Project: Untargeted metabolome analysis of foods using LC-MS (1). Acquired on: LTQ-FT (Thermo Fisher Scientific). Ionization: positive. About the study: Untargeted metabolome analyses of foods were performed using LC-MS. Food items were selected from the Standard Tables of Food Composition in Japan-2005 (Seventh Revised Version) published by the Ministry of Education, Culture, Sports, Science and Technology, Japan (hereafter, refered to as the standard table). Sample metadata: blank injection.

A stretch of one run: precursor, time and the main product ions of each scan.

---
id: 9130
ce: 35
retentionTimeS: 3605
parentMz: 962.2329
m_z: [649.3404,700.9716,931.3541,943.8509,958.6633]
h: [72,38,100,35,63]

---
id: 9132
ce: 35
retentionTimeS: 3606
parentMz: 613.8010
m_z: [473.3203,562.5648]
h: [100,50]

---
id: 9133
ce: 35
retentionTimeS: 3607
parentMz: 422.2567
m_z: [168.9372,251.1879,257.9423,265.3154,279.1973,314.6643,377.7322,391.1628,404.4933]
h: [54,83,91,35,100,40,83,92,86]

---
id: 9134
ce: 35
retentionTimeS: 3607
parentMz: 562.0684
m_z: [403.4967,425.0891,517.2022,543.8082,544.6176]
h: [95,100,78,28,69]

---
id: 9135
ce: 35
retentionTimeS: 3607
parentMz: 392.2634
m_z: [124.8936,137.0742,142.9804,148.9364,149.9476,165.1482,167.1558,175.1974,221.0649,223.1011,225.2675,232.2269,233.0384,260.1985,262.1419,271.2483,279.0535,279.8218,296.8930,304.0379,325.2125,330.4057,333.0754,342.6950,343.3682,364.3886,368.9176,373.7646]
h: [100,99,17,93,42,28,82,17,98,37,22,23,17,36,23,47,57,80,43,44,57,35,20,20,32,32,88,48]

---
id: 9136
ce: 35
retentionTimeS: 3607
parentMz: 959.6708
m_z: [467.2529,515.8336,874.5342,923.5320,941.6618]
h: [11,30,39,22,100]

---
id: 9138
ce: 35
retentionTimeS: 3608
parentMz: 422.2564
m_z: [122.9589,163.0767,168.8676,209.1194,227.1275,259.1732,263.1273,271.3144,275.2597,276.7160,280.9218,285.2439,307.9207,311.3492,350.4119,355.1865,359.3597,360.2783,365.2369,373.1175,375.4176,384.0197,386.8542,390.7895,404.4623,405.1717]
h: [9,31,11,18,18,47,11,58,10,34,17,6,10,12,15,67,6,23,9,46,24,11,50,6,100,30]

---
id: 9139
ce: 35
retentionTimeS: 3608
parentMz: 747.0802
m_z: [375.4420]
h: [100]

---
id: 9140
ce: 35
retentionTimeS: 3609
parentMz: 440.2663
m_z: [133.0130,248.0505,300.6872,332.9838,365.0959,386.3421,399.2839,405.1589,409.7405,421.8200]
h: [11,8,34,32,100,8,22,36,29,49]

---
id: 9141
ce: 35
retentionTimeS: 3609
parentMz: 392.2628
m_z: [139.0189,149.0004,160.0860,166.9358,211.1931,261.7848,279.0085,279.8099,322.2802,325.2256,374.3552]
h: [20,100,37,35,14,49,73,59,31,69,60]

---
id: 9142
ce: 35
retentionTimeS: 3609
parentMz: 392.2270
m_z: [147.0365,148.9431,150.0224,166.9357,167.9696,192.9275,216.8250,220.1884,279.0911,279.7081,291.1706,343.2495,359.3581,360.7907,367.8360,375.1323]
h: [47,80,34,69,22,37,23,25,100,39,9,40,9,25,26,43]

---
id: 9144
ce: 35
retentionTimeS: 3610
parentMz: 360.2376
m_z: [149.1464,154.9024,185.1488,205.0650,218.9424,244.7784,252.1299,297.3536,318.9086,324.7354,329.2666,341.8689,343.3407]
h: [22,34,45,46,17,41,23,35,19,100,19,28,34]

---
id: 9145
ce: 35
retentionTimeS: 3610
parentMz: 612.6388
m_z: [195.2215,359.6613,416.0619,464.3447,485.7643,503.0466,595.5648]
h: [13,100,81,21,80,17,56]

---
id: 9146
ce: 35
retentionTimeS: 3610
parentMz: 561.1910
m_z: [325.2949,411.1104,496.9200,502.7065,506.1279,515.4541,525.5757,543.1966,552.0308]
h: [18,20,46,30,48,32,27,100,77]

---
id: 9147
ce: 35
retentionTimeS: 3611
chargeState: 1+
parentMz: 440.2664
m_z: [119.0486,158.1043,209.1117,233.2326,249.1751,309.1464,333.3204,351.0511,353.3395,356.0723,378.0161,387.1699,394.3091,396.3082,404.6911,422.1651,423.3792,425.1748]
h: [10,18,12,11,14,22,10,19,30,16,35,28,22,51,100,43,8,9]

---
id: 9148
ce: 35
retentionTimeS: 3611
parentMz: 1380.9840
m_z: [1217.7468]
h: [100]

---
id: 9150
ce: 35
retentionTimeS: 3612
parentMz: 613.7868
m_z: [221.0910,351.1409,415.3342,473.1582,506.3502,567.2353,595.3235]
h: [30,80,36,55,25,97,100]

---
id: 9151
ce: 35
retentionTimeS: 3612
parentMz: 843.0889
m_z: [443.9713,471.5569,492.0935,724.6776,755.3508,760.5900,777.5264,823.5411,824.5945,825.2842,834.2886]
h: [31,11,9,100,17,29,54,98,52,35,89]

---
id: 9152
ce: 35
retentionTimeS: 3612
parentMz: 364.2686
m_z: [127.1453,136.9109,183.1723,209.0956,329.0446,346.3505]
h: [74,27,47,34,63,100]

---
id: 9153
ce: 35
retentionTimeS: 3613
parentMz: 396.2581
m_z: [118.8873,145.1443,150.0890,179.1199,197.1205,214.7508,221.1626,257.0577,284.2397,308.3827,310.1537,321.6597,327.0514,355.1054,355.8042,358.0338,361.1065,372.9083,378.0385,379.2033]
h: [14,22,40,55,28,18,15,26,27,21,15,19,20,10,40,14,20,62,100,53]

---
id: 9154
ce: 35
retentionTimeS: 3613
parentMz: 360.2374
m_z: [205.1606,213.2251,227.0254,236.8408,273.9787,274.6996,293.2768,317.6700,324.9058,341.0583]
h: [78,24,49,54,53,27,44,32,100,23]

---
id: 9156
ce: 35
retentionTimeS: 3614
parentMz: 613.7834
m_z: [308.9365,379.3544,381.1926,415.1359,503.8405,535.6620,551.2941,584.3367,588.1727,595.3079,604.8506]
h: [17,11,20,25,9,100,20,39,47,36,39]

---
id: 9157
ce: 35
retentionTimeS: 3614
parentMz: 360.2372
m_z: [122.9996,197.1742,203.1984,231.1282,233.0785,237.2379,249.1772,271.1749,275.0204,279.0136,296.8846,302.7615,307.2841,310.2586,311.1667,328.8860,342.2583,343.0245]
h: [5,28,20,8,5,7,6,18,21,4,4,4,4,3,13,4,100,36]

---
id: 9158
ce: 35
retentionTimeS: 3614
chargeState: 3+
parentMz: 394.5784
m_z: [133.1320,135.1630,149.1009,171.8893,180.8849,219.3830,221.2951,226.2833,253.9456,299.9668,309.3428,330.8085,334.0616,335.3376,345.0739,347.8856,357.8288,358.5254,366.5175,376.2451,377.2891,378.1909,388.7754]
h: [13,7,9,9,8,5,12,12,24,6,19,42,19,26,16,9,5,17,7,100,45,15,30]

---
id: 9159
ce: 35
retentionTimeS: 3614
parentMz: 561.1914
m_z: [311.3096,342.1754,511.3296,543.3912]
h: [52,24,100,81]

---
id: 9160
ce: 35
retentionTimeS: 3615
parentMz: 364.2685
m_z: [109.0961,165.1343,202.9768,211.0455,215.2464,225.2019,287.0061,302.2414,311.3829,333.1704,346.2849,346.9797]
h: [67,52,47,18,22,61,31,20,46,100,83,31]

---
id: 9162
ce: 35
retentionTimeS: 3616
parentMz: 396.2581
m_z: [127.1485,142.0734,167.1614,227.2198,247.3063,278.0350,283.2841,298.0830,306.0323,308.1788,313.2015,322.2444,332.0952,347.2145,355.1293,377.8080,379.3180]
h: [27,16,28,8,20,16,39,22,24,30,44,17,13,11,89,100,16]

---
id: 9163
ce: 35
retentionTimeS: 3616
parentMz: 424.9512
m_z: [135.9266,157.1888,195.1456,205.1340,221.8953,257.2859,283.1865,291.8540,292.9207,294.8344,315.0020,320.1636,323.2962,335.2342,337.3322,356.7897,371.0527,379.4406,380.1205,383.8896,389.3099,397.1626,406.4183,407.1885]
h: [11,51,34,23,10,34,20,16,77,9,37,36,22,12,12,18,10,100,17,28,29,26,68,94]

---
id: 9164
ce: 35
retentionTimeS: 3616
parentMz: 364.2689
m_z: [109.0219,112.8640,160.1636,205.0844,222.9186,241.0017,261.0983,269.1919,279.1596,300.6723,315.2545,319.2513,328.7708,333.4009,343.1695,346.2410,347.1138]
h: [12,17,28,23,47,30,19,11,26,17,44,17,25,39,56,100,86]

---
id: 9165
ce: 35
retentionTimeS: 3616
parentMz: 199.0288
m_z: [68.9952,71.9811,81.0296,83.0144,85.9868,88.9310,97.0303,97.9535,100.9229,107.0222,108.0864,110.9764,113.9239,120.9032,123.1064,123.9472,125.0574,127.9858,139.0411,141.8829,145.0537,154.8966,156.1828,157.9685,163.0382,175.9324,181.0617,190.0683]
h: [11,3,3,11,5,3,23,11,3,10,6,10,3,11,4,3,8,8,5,3,4,6,3,100,21,7,55,3]

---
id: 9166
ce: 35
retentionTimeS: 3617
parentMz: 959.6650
m_z: [855.5143,924.3448]
h: [100,88]

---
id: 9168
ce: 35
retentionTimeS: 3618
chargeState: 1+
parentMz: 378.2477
m_z: [132.9435,145.0179,150.9763,167.0695,178.9731,189.0490,193.1391,204.9757,207.0466,216.8494,221.1483,227.0134,249.0989,251.3098,279.2635,304.2042,307.0824,311.0159,329.3914,330.1782,336.8123,343.3976,347.0077,347.6597,357.2095,359.7759,360.9213,362.9330]
h: [13,20,6,7,11,15,6,5,14,6,10,8,10,5,5,6,5,10,12,11,6,30,6,4,12,47,100,5]

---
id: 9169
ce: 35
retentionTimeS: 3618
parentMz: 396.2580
m_z: [174.9987,204.9107,225.9793,321.8044]
h: [38,100,21,49]

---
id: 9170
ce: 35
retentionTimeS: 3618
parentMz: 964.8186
m_z: [444.2595,873.1425,903.8510]
h: [29,100,14]

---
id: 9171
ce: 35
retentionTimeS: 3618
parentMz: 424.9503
m_z: [221.1036,243.0616,249.1807,317.1195,323.1459,336.9744,340.4122,357.8732,393.0817,398.8726,406.0614,406.8931]
h: [9,19,17,17,20,15,10,27,16,14,11,100]

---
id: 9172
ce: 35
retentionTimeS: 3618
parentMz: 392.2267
m_z: [127.1076,149.0525,149.9763,155.1037,168.8448,180.9283,243.2287,265.2850,280.0552,303.2079,328.7817,348.1432,355.8045,373.8009,375.0677]
h: [16,40,7,5,14,6,19,7,70,4,4,13,4,9,100]

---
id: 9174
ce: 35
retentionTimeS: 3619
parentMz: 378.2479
m_z: [110.9946,126.8750,133.0216,135.0242,141.0996,143.1471,144.9590,149.1171,151.1682,159.1355,170.9294,177.0237,197.0073,205.1020,209.2328,213.1917,242.1084,243.0975,288.3073,289.0168,293.2188,313.0341,320.3095,329.1713,343.3014,360.2029,361.1848,369.2841]
h: [12,14,11,16,19,20,29,21,24,13,11,20,18,25,14,27,11,11,21,17,12,20,11,38,12,100,83,14]

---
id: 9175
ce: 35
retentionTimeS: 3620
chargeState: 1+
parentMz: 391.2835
m_z: [148.9365,150.0842,157.0405,167.8452,171.0701,175.2042,176.9837,195.1689,212.9167,245.0526,253.8799,258.0470,261.2968,273.2690,277.2779,278.9338,280.0307,293.0392,306.3414,325.3641,329.4103,342.3633,343.2737,346.3269,350.1490,357.0103,360.3072,374.8228]
h: [69,55,6,10,8,7,9,12,11,9,10,16,9,8,18,30,100,14,8,15,15,13,72,8,7,64,10,44]

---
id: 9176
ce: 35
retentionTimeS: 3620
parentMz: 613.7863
m_z: [334.9095,426.4648,451.2732,459.1443,522.1304,524.9377,539.3788,566.9045,573.3540]
h: [21,12,12,43,24,29,33,32,100]

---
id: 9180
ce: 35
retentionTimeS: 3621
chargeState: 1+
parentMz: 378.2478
m_z: [112.9876,123.0903,151.0125,169.0188,216.9188,218.8329,221.1805,227.2386,258.9449,313.2303,329.2901,334.1221,337.4008,342.7604,359.8075,361.2928,363.2468]
h: [34,9,41,50,26,9,11,11,8,56,32,17,25,35,19,100,5]

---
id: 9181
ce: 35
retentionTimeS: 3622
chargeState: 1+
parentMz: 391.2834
m_z: [133.1580,142.8914,148.9848,149.8996,159.0489,167.9611,174.9685,192.8899,205.1834,227.1941,257.2016,278.9078,279.9866,285.0409,287.2841,289.2927,293.2315,318.1400,325.2104,331.7886,341.2147,343.2377,356.7853,374.3148,375.2562]
h: [6,8,63,7,10,32,6,25,10,9,15,94,26,6,11,11,22,12,18,10,21,38,57,100,52]

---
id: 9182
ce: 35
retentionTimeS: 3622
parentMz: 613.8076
m_z: [225.1094,363.3895,371.0272,440.8731,454.9682,473.3560,499.2463,567.7002,569.4036,570.5906]
h: [28,53,56,26,37,47,68,95,100,65]

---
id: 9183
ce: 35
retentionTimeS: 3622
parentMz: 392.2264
m_z: [126.0898,148.9572,152.9241,155.0441,165.0323,168.0152,169.1539,173.2171,174.0821,189.0038,192.9230,196.0357,207.1809,225.0097,259.0656,279.2243,279.9326,297.1458,312.7862,329.2958,334.2056,343.1090,348.0168,356.1458,357.1580,361.1073,374.2818,375.2942]
h: [8,100,12,7,8,32,6,12,7,8,11,10,17,29,9,41,8,7,14,11,10,53,7,7,18,21,73,18]

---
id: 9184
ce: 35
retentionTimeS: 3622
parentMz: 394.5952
m_z: [141.1512,235.8274,237.2604,251.0188,290.7624,307.2159,308.3042,326.8627,334.2236,336.3488,351.1146,352.7025,363.0605,376.9421]
h: [8,7,11,11,6,4,5,3,5,18,5,3,4,100]

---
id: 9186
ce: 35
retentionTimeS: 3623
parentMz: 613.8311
m_z: [198.9608,289.3293,357.3680,397.1212,423.3920,473.1645,499.1122,512.3184,513.2118,519.2910,531.7304,550.6431,558.5186,569.3348,577.2409,594.8693,596.0699,597.4279,604.3454]
h: [22,26,24,14,9,18,17,43,43,38,10,10,44,11,12,72,100,31,61]

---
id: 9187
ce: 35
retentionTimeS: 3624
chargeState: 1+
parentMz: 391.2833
m_z: [123.1481,139.1019,148.9102,150.1352,158.9403,166.9943,167.8318,177.1138,178.9504,195.0941,199.0383,223.1557,233.9515,278.8515,280.1843,289.0251,291.0602,305.2976,309.7183,311.1657,333.1521,343.2991,351.1757,357.3092,360.9746,368.7771,373.8249,375.2729]
h: [7,7,100,70,11,25,14,7,15,22,10,6,11,27,78,13,17,5,11,11,8,30,5,15,5,12,27,41]

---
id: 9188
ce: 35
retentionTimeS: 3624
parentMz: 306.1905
m_z: [96.9830,113.0526,146.8299,231.8003,235.1551,242.1665,256.8910,265.0534,271.1947,286.0333,288.2565,289.2408]
h: [31,85,24,16,26,31,97,79,8,10,100,65]

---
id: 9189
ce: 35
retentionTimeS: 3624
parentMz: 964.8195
m_z: [348.3309,536.8974,774.6209,909.6530,946.2592,947.5287]
h: [51,30,61,69,36,100]

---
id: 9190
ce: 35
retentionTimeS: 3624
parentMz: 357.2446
m_z: [168.8838,208.9998,225.2235,229.0425,253.1751,285.9984,298.9874,301.1589,310.9380,321.3292,329.0565,339.2222]
h: [10,4,3,3,3,2,24,2,3,9,10,100]

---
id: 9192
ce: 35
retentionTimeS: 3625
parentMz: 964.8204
m_z: [687.8423,866.8591]
h: [36,100]

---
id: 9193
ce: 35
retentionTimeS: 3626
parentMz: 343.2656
m_z: [138.8507,153.8894,171.0955,191.8759,197.1600,198.9333,203.2019,213.1408,217.0156,253.1909,272.0541,273.1526,282.1226,297.2441,307.2681,308.1346,325.2809,326.2471]
h: [2,2,1,2,4,3,3,1,1,3,5,2,3,8,6,3,100,4]
